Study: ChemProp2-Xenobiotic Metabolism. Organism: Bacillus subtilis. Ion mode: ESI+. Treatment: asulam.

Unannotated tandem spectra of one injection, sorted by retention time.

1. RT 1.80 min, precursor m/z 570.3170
ProductMz;abundance
74.0971;77
96.0787;12
132.0553;100
134.0522;19
183.1623;10
205.1447;9
241.1206;5
570.3202;17

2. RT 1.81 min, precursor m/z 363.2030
ProductMz;abundance
57.0705;11
74.0971;100
303.3248;11

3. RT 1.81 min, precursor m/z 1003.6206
ProductMz;abundance
74.0971;57
147.1856;14
183.1624;100
185.1598;23
292.2269;4
401.2943;27
403.2908;28
405.2884;4

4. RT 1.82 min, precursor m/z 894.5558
ProductMz;abundance
74.0971;82
147.1856;16
183.1624;100
185.1593;31
292.2277;6
294.2251;5
401.2942;16
403.2911;21
405.2873;4

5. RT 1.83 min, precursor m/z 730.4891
ProductMz;abundance
74.0971;100
147.1857;13
183.1624;87
185.1593;17
292.2281;5

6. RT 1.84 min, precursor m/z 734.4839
ProductMz;abundance
74.0971;100
147.1857;13
183.1624;50
185.1593;49

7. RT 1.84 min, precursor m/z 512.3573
ProductMz;abundance
74.0971;100
147.1859;7
183.1625;27
185.1598;11

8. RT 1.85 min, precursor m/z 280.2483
ProductMz;abundance
57.0706;8
74.0971;100

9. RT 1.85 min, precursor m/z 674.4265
ProductMz;abundance
74.0971;100
147.1861;13
183.1624;85
185.1595;17

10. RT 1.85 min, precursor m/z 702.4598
ProductMz;abundance
55.9773;6
74.0971;100
120.8547;6
147.1854;16
155.1334;7
183.1624;75
185.1587;14
215.9778;6
224.8694;8
294.8065;7
346.7382;6
682.3957;6

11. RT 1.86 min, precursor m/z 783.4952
ProductMz;abundance
74.0971;90
147.1856;15
183.1624;100
185.1595;16
292.2281;12
401.2937;10
403.2902;9

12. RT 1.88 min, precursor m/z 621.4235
ProductMz;abundance
74.0971;100
147.1857;9
183.1624;52
185.1594;12

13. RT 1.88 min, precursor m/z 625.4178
ProductMz;abundance
74.0971;100
147.1858;9
183.1624;24
185.1594;34

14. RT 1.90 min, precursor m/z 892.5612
ProductMz;abundance
74.0971;67
147.1858;14
183.1624;100
185.1592;15
292.2278;10
401.2942;27
403.2920;16

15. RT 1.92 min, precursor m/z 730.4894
ProductMz;abundance
74.0971;100
147.1857;12
183.1624;84
185.1594;16
292.2285;4

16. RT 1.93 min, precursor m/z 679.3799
ProductMz;abundance
74.0971;67
96.0788;9
132.0552;100
134.0523;19
147.1860;5
183.1624;23
185.1594;7
205.1438;15
241.1212;12
243.1176;6
350.1869;8
352.1852;7

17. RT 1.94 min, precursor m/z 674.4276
ProductMz;abundance
74.0971;100
147.1856;16
183.1623;93
185.1591;17

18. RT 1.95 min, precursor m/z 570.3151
ProductMz;abundance
74.0970;69
96.0785;12
132.0552;100
134.0526;17
183.1633;16
205.1439;9
241.1201;8

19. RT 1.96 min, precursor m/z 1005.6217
ProductMz;abundance
74.0971;68
147.1859;18
183.1624;100
184.1655;6
185.1593;48
220.7423;10
292.2282;9
294.2246;6
401.2922;20
403.2907;33
405.2885;15

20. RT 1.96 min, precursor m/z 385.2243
ProductMz;abundance
57.0706;12
74.0971;100
167.0816;12
321.0658;17

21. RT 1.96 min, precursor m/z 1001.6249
ProductMz;abundance
74.0971;47
147.1856;12
183.1624;100
185.1594;16
292.2275;9
303.3252;8
401.2938;36
403.2912;16

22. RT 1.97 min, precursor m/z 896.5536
ProductMz;abundance
74.0971;95
147.1857;19
183.1625;100
184.1657;4
185.1593;54
217.7721;11
292.2289;4
294.2248;9
401.2960;9
403.2909;28
405.2878;13

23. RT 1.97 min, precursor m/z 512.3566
ProductMz;abundance
74.0971;100
147.1856;6
183.1624;25
185.1593;10

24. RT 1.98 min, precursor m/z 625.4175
ProductMz;abundance
74.0971;100
147.1856;10
183.1625;24
185.1594;34
217.7883;7

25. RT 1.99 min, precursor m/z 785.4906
ProductMz;abundance
74.0971;100
147.1858;17
183.1624;97
185.1595;34
292.2281;6
294.2266;6
401.2964;6
403.2926;12

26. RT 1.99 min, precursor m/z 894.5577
ProductMz;abundance
74.0971;83
147.1857;18
183.1624;100
185.1594;34
292.2278;6
294.2270;5
401.2938;13
403.2910;21

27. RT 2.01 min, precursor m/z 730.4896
ProductMz;abundance
74.0971;100
147.1857;13
183.1624;84
185.1594;17

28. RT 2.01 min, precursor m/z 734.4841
ProductMz;abundance
74.0971;100
147.1857;14
183.1624;52
185.1594;50

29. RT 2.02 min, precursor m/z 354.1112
ProductMz;abundance
72.9379;9
74.0971;39
86.0968;19
134.0524;10
195.1495;26
197.1289;11
199.0157;14
220.0662;15
241.0272;8
269.0948;36
283.0732;30
285.0588;8
285.0895;46
287.1058;95
303.1002;24
313.0848;24
331.0963;100
354.1086;75

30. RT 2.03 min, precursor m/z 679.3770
ProductMz;abundance
74.0971;63
96.0786;10
132.0552;100
134.0521;21
183.1622;26
185.1592;11
205.1442;21
241.1203;12
243.1176;7
350.1870;8
352.1827;9

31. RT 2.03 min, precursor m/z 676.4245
ProductMz;abundance
74.0971;100
147.1855;13
183.1625;68
185.1596;34
303.3143;4

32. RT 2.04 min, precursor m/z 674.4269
ProductMz;abundance
74.0971;100
147.1855;16
183.1625;91
185.1593;17
223.1404;5
292.2269;5

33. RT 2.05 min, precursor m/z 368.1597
ProductMz;abundance
74.0968;10
120.0815;17
165.1019;10
177.2250;4
193.0966;7
219.8081;10
237.1019;8
282.1225;14
304.0776;4
322.0859;9
340.0971;100
358.1067;34
368.1605;32

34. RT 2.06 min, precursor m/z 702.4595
ProductMz;abundance
50.9056;6
74.0972;100
89.9165;6
147.1859;9
183.1622;87
185.1587;18
193.1492;8
451.2614;8

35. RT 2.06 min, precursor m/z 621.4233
ProductMz;abundance
74.0971;100
147.1857;9
183.1624;51
185.1593;12

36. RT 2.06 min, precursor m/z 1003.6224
ProductMz;abundance
74.0971;71
147.1860;16
183.1625;100
185.1591;29
292.2266;4
401.2931;28
403.2922;26
405.2860;7

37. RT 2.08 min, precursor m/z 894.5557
ProductMz;abundance
74.0971;85
147.1857;17
183.1624;100
185.1593;30
292.2277;6
294.2252;6
401.2938;17
403.2912;22
405.2902;5

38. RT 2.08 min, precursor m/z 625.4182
ProductMz;abundance
74.0971;100
147.1860;9
183.1627;22
185.1593;34

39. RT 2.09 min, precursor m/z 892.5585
ProductMz;abundance
74.0971;69
147.1858;16
183.1624;100
185.1592;14
292.2276;8
401.2943;27
403.2913;16

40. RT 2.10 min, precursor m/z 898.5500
ProductMz;abundance
66.9276;4
74.0971;100
147.1857;22
183.1625;82
184.1663;4
185.1592;79
292.2245;4
294.2238;5
303.3373;10
403.2909;19
405.2879;22

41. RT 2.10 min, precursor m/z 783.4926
ProductMz;abundance
74.0971;92
147.1858;16
183.1625;100
185.1594;17
292.2287;8
401.2964;9
403.2890;8

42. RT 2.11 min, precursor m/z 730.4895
ProductMz;abundance
74.0971;100
147.1857;13
183.1624;84
185.1594;16
292.2284;4

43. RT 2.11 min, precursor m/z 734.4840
ProductMz;abundance
74.0971;100
147.1858;14
183.1625;53
185.1594;50

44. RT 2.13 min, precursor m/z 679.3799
ProductMz;abundance
74.0971;59
75.1003;4
96.0788;10
132.0552;100
134.0523;18
183.1624;26
185.1598;7
205.1439;16
241.1215;13
243.1171;5
303.3217;5
350.1875;6
352.1827;7

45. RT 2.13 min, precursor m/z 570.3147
ProductMz;abundance
74.0971;71
96.0788;11
132.0553;100
134.0526;22
183.1627;10
205.1441;6
241.1210;4

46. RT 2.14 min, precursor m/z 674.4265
ProductMz;abundance
74.0971;100
147.1860;13
183.1625;83
185.1596;14
220.9413;5

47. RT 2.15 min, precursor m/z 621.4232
ProductMz;abundance
74.0971;100
147.1856;10
183.1624;50
185.1593;13

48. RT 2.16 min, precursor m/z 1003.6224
ProductMz;abundance
74.0971;65
147.1858;16
183.1624;100
185.1592;26
292.2271;8
294.2253;4
401.2932;28
403.2909;32
405.2873;6

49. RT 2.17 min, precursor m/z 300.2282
ProductMz;abundance
57.0705;10
70.0657;6
74.0971;100
91.0546;6
116.9660;10
130.0649;5
191.0184;14
206.0442;7
208.0866;5
222.1010;4
235.0072;11
259.1068;5
264.1124;9
282.1245;7

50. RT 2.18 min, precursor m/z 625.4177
ProductMz;abundance
74.0970;100
147.1854;10
183.1622;28
185.1593;37

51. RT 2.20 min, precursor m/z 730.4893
ProductMz;abundance
74.0971;100
147.1856;14
183.1624;84
185.1594;17
292.2283;5

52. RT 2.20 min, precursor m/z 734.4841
ProductMz;abundance
74.0971;100
147.1857;11
183.1624;48
185.1594;49

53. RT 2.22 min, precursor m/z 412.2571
ProductMz;abundance
57.0705;10
74.0971;100
75.1004;12
193.0972;12
285.3105;4
303.3094;5

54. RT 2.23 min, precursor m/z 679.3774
ProductMz;abundance
74.0971;66
96.0788;9
132.0553;100
134.0522;19
147.1854;6
183.1623;21
185.1597;8
205.1440;14
241.1214;13
243.1175;6
303.3227;6
350.1852;7
352.1841;7

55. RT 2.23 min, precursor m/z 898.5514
ProductMz;abundance
74.0970;100
147.1855;19
183.1625;75
184.1652;5
185.1595;76
186.1623;4
294.2251;8
303.3087;6
303.3437;9
403.2923;17
405.2881;19

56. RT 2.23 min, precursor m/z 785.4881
ProductMz;abundance
74.0971;100
147.1858;19
183.1622;88
185.1597;33
401.2922;6
403.2890;11

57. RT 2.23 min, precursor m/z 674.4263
ProductMz;abundance
74.0970;100
147.1858;14
183.1625;84
185.1594;15

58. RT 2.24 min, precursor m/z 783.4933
ProductMz;abundance
74.0971;87
147.1857;14
183.1623;100
185.1590;16
292.2292;6
401.2944;9
403.2902;6

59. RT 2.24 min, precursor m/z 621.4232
ProductMz;abundance
74.0971;100
147.1857;9
183.1624;55
185.1593;13

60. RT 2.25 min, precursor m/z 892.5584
ProductMz;abundance
74.0971;69
147.1857;14
183.1624;100
185.1594;15
292.2283;8
401.2937;21
403.2907;16

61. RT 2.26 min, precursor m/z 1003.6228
ProductMz;abundance
74.0971;64
147.1855;13
183.1622;100
185.1591;25
292.2276;8
294.2261;5
401.2955;27
403.2921;31
405.2903;5

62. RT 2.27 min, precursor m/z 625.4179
ProductMz;abundance
74.0970;100
147.1857;8
183.1624;26
185.1593;38

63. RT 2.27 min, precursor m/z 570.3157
ProductMz;abundance
74.0970;77
96.0786;10
132.0552;100
134.0524;29
183.1619;12
205.1433;8
241.1185;5

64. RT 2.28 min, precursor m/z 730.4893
ProductMz;abundance
74.0971;100
147.1857;13
183.1624;90
185.1593;18
292.2283;5

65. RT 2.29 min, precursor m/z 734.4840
ProductMz;abundance
74.0971;100
147.1857;13
183.1624;46
185.1594;45
294.2244;4

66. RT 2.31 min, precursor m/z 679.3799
ProductMz;abundance
74.0971;70
96.0787;11
132.0552;100
134.0525;22
147.1852;5
183.1624;26
185.1587;9
205.1439;14
241.1205;15
243.1177;7
350.1854;8
352.1825;7

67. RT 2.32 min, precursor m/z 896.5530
ProductMz;abundance
74.0971;100
147.1856;20
183.1624;99
184.1650;4
185.1593;57
292.2270;5
294.2259;6
401.2955;10
403.2912;26
405.2880;14

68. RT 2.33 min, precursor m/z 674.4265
ProductMz;abundance
74.0971;100
147.1857;13
183.1624;84
185.1593;16

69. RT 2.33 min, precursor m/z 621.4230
ProductMz;abundance
74.0971;100
147.1859;10
183.1624;51
185.1594;13

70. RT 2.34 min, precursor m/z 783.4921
ProductMz;abundance
74.0971;88
147.1857;18
183.1624;100
185.1598;19
292.2273;10
401.2950;12
403.2922;8

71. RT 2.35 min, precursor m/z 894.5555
ProductMz;abundance
74.0971;86
147.1857;18
183.1623;100
185.1593;34
292.2277;5
294.2261;6
401.2935;14
403.2914;21
405.2896;4

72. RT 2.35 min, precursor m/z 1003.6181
ProductMz;abundance
74.0971;60
147.1854;18
183.1624;100
185.1592;33
292.2277;8
401.2940;28
403.2913;35
405.2883;9

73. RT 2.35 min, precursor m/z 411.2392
ProductMz;abundance
74.0970;35
305.1158;7
379.0859;100

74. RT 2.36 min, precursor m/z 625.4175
ProductMz;abundance
74.0971;100
147.1856;8
183.1625;22
185.1593;34
